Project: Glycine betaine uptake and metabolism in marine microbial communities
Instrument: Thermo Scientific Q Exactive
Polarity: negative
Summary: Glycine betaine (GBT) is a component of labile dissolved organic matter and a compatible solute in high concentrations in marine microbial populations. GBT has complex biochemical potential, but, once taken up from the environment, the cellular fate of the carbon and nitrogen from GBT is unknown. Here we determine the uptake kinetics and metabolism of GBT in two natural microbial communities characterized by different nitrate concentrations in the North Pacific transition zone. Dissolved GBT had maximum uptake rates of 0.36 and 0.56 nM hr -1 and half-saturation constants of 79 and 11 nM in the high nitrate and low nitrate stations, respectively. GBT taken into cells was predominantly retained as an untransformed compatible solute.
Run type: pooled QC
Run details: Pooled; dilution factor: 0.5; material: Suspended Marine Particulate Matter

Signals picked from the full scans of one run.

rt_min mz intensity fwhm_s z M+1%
2.78 60.9832 1.4e6 15 - -
2.81 60.9880 6.4e6 55 - -
2.86 106.0400 6.6e6 5 1 6
2.86 83.0240 1.7e6 4 - -
2.86 91.0291 1.1e6 5 - -
2.86 132.0558 9.6e5 6 - -
2.86 145.0511 7.4e5 10 - -
2.86 65.0134 6.7e5 6 - -
2.92 337.9066 1.4e6 299 - -
2.97 61.0005 1.5e6 18 - -
2.98 60.9823 8.7e5 9 - -
3.11 60.8697 7.5e5 12 - -
3.19 60.9829 1.4e6 7 - -
3.24 166.0537 7.2e5 201 - -
3.41 60.9958 6.3e6 48 - -
3.41 60.9831 1.3e6 12 - -
3.43 106.0400 8.2e6 4 1 6
3.43 83.0240 2.7e6 4 - -
3.43 107.0352 2.1e6 4 - -
3.43 109.0397 1.6e6 4 - -
3.43 132.0558 1.1e6 5 - -
3.43 91.0291 1.0e6 4 - -
3.43 82.0399 9.4e5 6 - -
3.43 145.0511 8.3e5 6 - -
3.43 65.0134 8.2e5 6 - -
3.44 129.0598 1.8e6 20 - -
3.44 61.1145 8.1e5 34 - -
3.47 60.9833 1.4e6 15 - -
3.52 61.0006 1.4e6 25 - -
3.64 61.9871 1.9e6 46 - -
3.65 60.8696 7.4e5 11 - -
3.69 60.9828 1.2e6 6 - -
3.78 60.9830 1.3e6 22 - -
3.86 60.9826 9.6e5 7 - -
3.86 60.8697 8.1e5 11 - -
3.89 60.9880 6.3e6 37 - -
3.97 60.9956 6.0e6 10 - -
4.00 106.0400 4.3e6 5 - -
4.00 107.0353 1.2e6 5 - -
4.00 109.0397 8.1e5 7 - -
4.00 60.9827 6.9e5 8 - -
4.00 132.0558 6.7e5 5 - -
4.02 61.0017 1.0e6 6 - -
4.07 60.8697 7.8e5 10 - -
4.07 61.0169 6.9e5 9 - -
4.13 60.9828 1.4e6 6 - -
4.16 106.0400 1.1e7 4 1 5
4.16 107.0353 2.8e6 4 - -
4.16 83.0240 2.5e6 4 - -
4.16 109.0397 1.5e6 4 - -
4.16 145.0512 1.2e6 4 - -
4.16 132.0558 1.2e6 4 - -
4.16 82.0399 1.1e6 4 - -
4.16 91.0291 1.1e6 4 - -
4.16 92.0243 1.1e6 4 - -
4.16 65.0134 9.9e5 5 - -
4.16 61.1145 8.6e5 34 - -
4.16 60.8696 8.2e5 8 - -
4.16 82.0287 7.1e5 5 - -
4.16 120.0557 7.0e5 5 - -
4.16 136.0507 6.6e5 5 - -
4.18 115.0256 1.3e6 6 - -
4.18 61.0017 1.1e6 6 - -
4.22 114.0193 9.6e5 14 - -
4.26 60.9830 1.3e6 6 - -
4.27 166.0537 7.6e5 122 - -
4.29 116.9275 2.1e6 44 - -
4.32 60.9958 5.5e6 4 1 4
4.35 61.0018 8.7e5 5 - -
4.37 106.0400 7.6e6 4 1 5
4.37 107.0353 2.2e6 4 - -
4.37 83.0240 1.9e6 4 - -
4.37 109.0397 1.4e6 4 - -
4.37 145.0511 1.0e6 5 - -
4.37 132.0558 9.9e5 5 - -
4.37 91.0291 9.0e5 4 - -
4.37 82.0399 8.8e5 5 - -
4.37 65.0134 8.4e5 7 - -
4.38 60.9830 1.4e6 6 - -
4.51 60.9831 1.3e6 25 - -
4.51 126.9040 1.0e6 5 - -
4.52 60.9880 6.9e6 20 - -
4.55 126.9041 1.3e6 8 - -
4.57 61.0004 1.4e6 17 - -
4.71 114.9352 7.6e5 16 - -
4.73 146.9652 2.3e6 17 - -
4.74 60.0080 1.8e6 32 - -
4.76 61.9871 1.9e7 17 - -
4.78 106.0400 1.2e7 4 1 5
4.78 107.0353 2.6e6 4 - -
4.78 83.0240 2.0e6 4 - -
4.78 109.0397 1.6e6 4 - -
4.78 132.0558 1.6e6 4 - -
4.78 91.0291 1.3e6 4 - -
4.78 145.0512 1.2e6 4 - -
4.78 92.0243 9.4e5 5 - -
4.78 82.0399 9.3e5 4 - -
4.78 120.0557 8.7e5 5 - -
4.78 65.0134 8.6e5 8 - -
4.78 171.0669 7.8e5 5 - -
4.78 130.0401 7.3e5 4 - -
4.78 131.0354 7.0e5 5 - -
4.78 121.0510 6.5e5 4 - -
4.79 249.9769 6.6e5 348 - -
4.89 61.0033 1.5e6 5 - -
4.92 60.8697 8.1e5 4 - -
4.97 60.9831 1.3e6 21 - -
4.97 61.0012 9.7e5 8 - -
4.98 60.0080 1.6e6 7 - -
5.00 60.9879 6.5e6 43 - -
5.04 60.8696 7.9e5 6 - -
5.11 61.0006 1.4e6 35 - -
5.19 60.9824 1.2e6 4 - -
5.22 60.9829 1.0e6 8 - -
5.24 61.1145 8.1e5 31 - -
5.24 60.8697 8.0e5 17 - -
5.27 106.0400 4.3e6 8 - -
5.27 107.0353 1.4e6 8 - -
5.30 60.9958 6.4e6 22 - -
5.31 116.9275 2.0e6 15 - -
5.34 61.0006 1.5e6 31 - -
5.39 114.9352 7.2e5 54 - -
5.44 106.0400 9.2e6 4 1 6
5.44 107.0353 3.2e6 3 - -
5.44 132.0558 1.7e6 4 - -
5.44 109.0397 1.2e6 6 - -
5.44 83.0240 1.1e6 9 - -
5.44 145.0512 9.8e5 4 - -
5.44 91.0291 8.3e5 6 - -
5.44 120.0557 7.9e5 5 - -
5.44 171.0669 7.2e5 5 - -
5.44 121.0510 7.2e5 4 - -
5.44 130.0401 7.1e5 7 - -
5.47 136.0404 1.8e6 21 1 9
5.51 179.0869 1.4e6 30 - -
5.51 100.9845 6.9e5 156 - -
5.58 60.9830 1.4e6 18 - -
5.59 60.9880 6.2e6 14 - -
5.61 116.9275 1.7e6 12 - -
5.62 107.0353 1.2e6 6 - -
5.62 60.8696 6.7e5 18 - -
5.64 106.0400 4.6e6 7 - -
5.75 116.9275 1.6e6 119 - -
5.79 60.9958 6.4e6 18 - -
5.84 61.0004 1.4e6 41 - -
5.87 94.9796 1.8e6 34 1 11
5.87 61.0018 7.5e5 9 - -
5.90 60.9829 1.3e6 12 - -
5.92 60.9879 6.1e6 45 - -
6.03 106.0400 1.2e7 4 1 6
6.03 107.0353 2.9e6 4 - -
6.03 109.0397 1.8e6 4 - -
6.03 132.0558 1.4e6 5 - -
6.03 83.0240 1.2e6 13 - -
6.03 145.0512 1.2e6 5 - -
6.03 91.0291 1.1e6 5 - -
6.03 82.0399 9.7e5 5 - -
6.03 92.0243 9.0e5 5 - -
6.03 121.0510 8.5e5 5 - -
6.03 120.0557 8.4e5 4 - -
6.03 60.8697 7.1e5 5 - -
6.03 163.0618 7.0e5 5 - -
6.03 131.0354 6.7e5 5 - -
6.07 61.0011 1.3e6 5 - -
6.09 60.9827 1.3e6 6 - -
6.21 60.9831 1.5e6 8 - -
6.22 61.0018 9.6e5 3 - -
6.37 60.9831 1.2e6 10 - -
6.44 60.0080 2.0e6 112 - -
6.44 61.0004 1.4e6 37 - -
6.47 60.9827 1.2e6 5 - -
6.51 114.9352 6.9e5 25 - -
6.54 60.9831 1.3e6 8 - -
6.59 60.9958 6.3e6 58 - -
6.59 60.9830 1.3e6 10 - -
6.62 106.0400 5.7e6 5 1 6
6.62 107.0353 1.4e6 5 - -
6.62 132.0558 8.7e5 6 - -
6.72 60.9797 8.8e5 6 - -
6.81 60.9833 1.2e6 21 - -
6.83 60.8697 7.0e5 10 - -
6.93 60.9830 1.4e6 16 - -
6.96 61.1145 7.8e5 16 - -
6.99 166.0537 8.5e5 158 - -
7.00 60.9957 6.4e6 42 - -
7.02 61.9871 1.9e6 37 - -
7.11 106.0400 8.7e6 4 1 6
7.11 107.0353 2.7e6 4 - -
7.11 132.0558 1.8e6 4 - -
7.11 109.0397 1.0e6 14 - -
7.11 145.0511 9.4e5 4 - -
7.11 91.0291 9.2e5 5 - -
7.11 120.0557 7.9e5 4 - -
7.11 105.0448 7.4e5 6 - -
7.11 171.0670 7.4e5 4 - -
7.11 130.0402 7.2e5 5 - -
7.15 61.0011 1.1e6 5 - -
7.19 60.8697 8.5e5 8 - -
7.21 60.9829 1.5e6 7 - -
7.22 60.9879 6.9e6 81 - -
7.22 124.9904 2.9e6 8 - -
7.26 61.0008 1.2e6 8 - -
7.29 60.9829 1.2e6 20 - -
7.43 124.9905 3.7e6 21 - -
7.43 60.8697 6.8e5 9 - -
7.57 61.0011 1.2e6 7 - -
7.61 106.0400 4.1e6 19 - -
7.68 60.8697 7.2e5 4 - -
7.77 303.6816 1.7e6 36 - -
7.77 60.9830 1.4e6 7 - -
7.78 106.0400 4.3e6 4 - -
7.78 132.0558 9.9e5 4 - -
7.84 180.8416 1.6e6 18 - -
7.87 106.0400 4.2e6 4 - -
7.87 107.0353 9.6e5 4 - -
7.89 80.9157 2.7e7 22 - -
7.89 178.8436 1.6e6 20 - -
7.89 60.8697 8.1e5 14 - -
7.90 78.9177 2.4e7 22 - -
7.90 142.9164 4.4e6 24 - -
7.90 140.9184 4.0e6 24 - -
7.90 182.8245 3.1e6 27 - -
7.90 180.8265 1.7e6 27 - -
7.90 184.8225 1.4e6 28 - -
7.90 60.9832 1.2e6 6 - -
7.90 169.8490 6.7e5 46 - -
7.98 106.0400 4.0e6 5 - -
7.98 107.0353 1.5e6 4 - -
7.98 61.0010 1.4e6 16 - -
8.06 60.9828 1.3e6 16 - -
8.06 145.0511 8.2e5 5 - -
8.06 128.0344 7.4e5 32 - -
8.07 305.6797 1.0e6 36 - -
8.10 61.0004 1.4e6 27 - -
8.12 106.0400 5.2e6 9 1 6
8.12 83.0240 1.5e6 5 - -
8.15 65.0134 6.9e5 7 - -
8.21 60.9830 1.3e6 16 - -
8.24 61.0009 1.2e6 5 - -
8.32 60.8697 7.6e5 37 - -
8.37 60.9959 6.9e6 22 1 2
8.41 106.0400 5.4e6 6 - -
8.41 109.0397 1.4e6 4 - -
8.41 107.0353 1.3e6 8 - -
8.41 60.9831 1.3e6 12 - -
8.41 83.0240 1.2e6 5 - -
8.41 132.0558 8.7e5 7 - -
8.41 145.0512 7.9e5 6 - -
8.41 91.0291 7.6e5 4 - -
8.49 61.0006 1.5e6 19 - -
8.53 116.9275 2.5e6 4 - -
8.53 162.9594 2.4e6 4 - -
8.53 228.9319 2.2e6 4 - -
8.53 61.9871 2.1e6 71 - -
8.53 100.9845 1.4e6 4 - -
8.53 188.9389 1.2e6 4 - -
8.53 294.9039 1.1e6 4 - -
8.53 122.9666 1.0e6 4 - -
8.53 334.8968 8.3e5 4 - -
8.53 400.8687 7.7e5 5 - -
8.53 80.0106 7.0e5 4 - -
8.54 60.9832 1.2e6 8 - -
8.57 155.0012 7.8e5 16 - -
8.59 61.0019 9.8e5 5 - -
8.61 60.9957 6.7e6 33 1 3
8.62 60.0080 2.3e6 99 - -
8.64 90.9703 7.0e5 61 - -
8.65 106.0400 4.5e6 6 - -
8.65 109.0397 8.2e5 9 - -
8.67 60.9832 1.3e6 9 - -
8.73 61.0007 1.2e6 5 - -
8.75 60.9827 1.3e6 6 - -
8.80 61.0008 1.3e6 5 - -
8.80 92.9269 7.4e5 4 - -
8.81 107.0352 7.9e5 7 - -
8.85 60.9832 1.4e6 10 - -
8.85 167.8361 1.0e6 18 - -
8.85 61.1145 8.7e5 6 - -
8.85 60.8696 8.4e5 6 - -
8.86 171.8309 8.0e5 17 - -
8.88 106.0400 5.6e6 5 - -
8.88 61.0011 1.2e6 3 - -
8.88 132.0558 1.1e6 5 - -
8.88 145.0512 7.4e5 4 - -
8.88 91.0291 7.0e5 10 - -
8.89 96.9687 1.5e6 6 - -
8.92 169.8334 1.2e6 19 - -
8.94 134.8938 2.3e6 39 - -
8.94 136.8908 7.3e5 33 - -
8.96 155.9104 1.2e6 20 - -
8.99 107.0353 1.6e6 7 - -
8.99 83.0240 1.4e6 4 - -
8.99 132.8669 1.2e6 14 - -
8.99 109.0397 1.2e6 6 - -
8.99 132.0558 1.1e6 14 - -
9.01 60.9830 1.2e6 11 - -
9.02 98.9658 1.3e6 10 - -
9.05 157.9076 1.0e6 18 1 13
9.09 155.0013 1.6e6 16 - -
9.09 132.8670 1.3e6 29 - -
9.15 61.0007 1.0e6 15 - -
9.18 134.8641 9.1e5 50 - -
9.22 106.0400 6.2e6 4 1 6
9.22 131.0354 7.5e5 6 - -
9.22 145.0511 7.4e5 4 - -
9.22 130.0401 6.8e5 5 - -
9.23 94.9240 2.0e6 24 - -
9.25 92.9269 2.8e6 48 - -
9.26 60.9833 8.1e5 12 - -
9.31 94.9240 2.0e6 7 - -
9.37 61.9871 2.1e6 6 - -
9.45 106.0400 3.9e6 8 - -
9.45 132.0558 1.0e6 4 - -
9.50 96.9687 9.3e6 30 1 2
9.56 146.8660 1.2e6 31 - -
9.58 144.8689 1.1e6 30 - -
9.59 130.8884 8.2e6 39 1 11
9.59 128.8912 7.3e6 39 1 12
9.59 132.8670 1.1e6 7 - -
9.62 134.8938 1.7e6 14 - -
9.62 155.9104 9.8e5 6 1 10
9.65 197.8077 5.2e7 5 - -
9.65 61.0004 1.3e6 7 - -
9.65 169.8334 8.7e5 8 - -
9.65 60.8696 7.0e5 8 - -
9.68 61.9871 2.2e6 15 - -
9.68 132.0558 7.6e5 7 - -
9.70 100.9846 1.4e6 4 - -
9.70 80.0106 8.8e5 5 - -
9.70 122.9666 6.6e5 3 - -
9.72 60.9878 5.4e6 16 - -
9.79 106.0400 2.9e6 6 - -
9.82 61.0005 1.4e6 21 - -
9.87 253.0932 6.6e5 12 - -
9.89 90.9703 1.1e6 18 - -
9.89 60.8697 7.4e5 8 - -
9.95 60.9834 1.4e6 7 - -
9.95 154.0172 9.5e5 14 - -
9.97 115.0027 1.4e6 15 - -
10.03 83.0240 9.9e5 9 - -
10.06 60.9830 1.4e6 11 - -
10.11 61.0017 7.9e5 4 - -
10.13 107.0353 1.7e6 9 - -
10.13 109.0397 1.0e6 12 - -
10.13 132.0558 9.4e5 9 - -
10.13 145.0512 8.7e5 6 - -
10.14 135.0290 9.5e5 13 - -
10.16 80.9640 9.6e5 75 - -
10.19 60.9830 1.3e6 14 - -
10.22 60.9879 6.4e6 22 - -
10.22 60.9958 6.2e6 45 - -
10.22 61.9871 1.9e6 192 - -
10.22 60.8696 8.1e5 8 - -
10.24 106.0400 4.1e6 4 - -
10.24 61.1145 8.5e5 32 - -
10.24 145.0512 7.7e5 4 - -
10.27 167.0126 7.8e5 33 - -
10.28 214.0707 1.4e6 715 - -
10.31 60.8697 8.0e5 7 - -
10.35 61.0005 1.5e6 31 - -
10.38 60.9957 6.2e6 29 - -
10.42 60.9832 1.4e6 13 - -
10.50 60.9831 1.4e6 9 - -
10.51 60.9831 1.3e6 4 - -
10.51 145.0511 6.8e5 14 - -
10.56 90.9703 1.4e6 41 - -
10.56 61.0009 1.4e6 24 - -
10.61 60.8696 7.8e5 5 - -
10.65 60.9879 6.6e6 36 - -
10.73 94.9795 5.2e6 20 - -
10.73 172.9574 7.7e5 11 - -
10.73 116.9276 6.7e5 131 - -
10.74 106.0400 7.7e6 4 - -
10.74 107.0353 2.3e6 4 - -
10.74 132.0559 1.6e6 4 - -
10.74 83.0240 1.4e6 4 - -
10.74 109.0397 1.4e6 4 - -
10.74 145.0512 1.0e6 5 - -
10.74 91.0291 9.2e5 4 - -
10.74 131.0355 8.4e5 5 - -
10.74 118.0401 6.9e5 6 - -
10.76 61.1145 8.8e5 39 - -
10.76 60.8697 7.9e5 9 - -
10.77 76.9689 6.5e5 18 - -
10.81 60.9830 1.5e6 11 - -
10.85 61.0005 1.4e6 44 - -
10.87 106.0400 5.3e6 6 - -
10.87 107.0353 1.8e6 6 - -
10.87 109.0397 1.3e6 6 - -
10.87 83.0240 1.3e6 4 - -
10.87 91.0291 7.6e5 6 - -
10.93 132.0558 8.5e5 10 - -
10.98 60.9831 1.5e6 4 - -
11.01 124.0064 4.8e6 13 1 2
11.07 128.0316 1.2e6 12 - -
11.15 60.9880 6.7e6 29 - -
11.18 121.0285 1.0e6 17 - -
11.20 165.0187 2.4e6 18 1 10
11.20 61.0017 1.1e6 7 - -
11.21 60.8697 8.4e5 14 - -
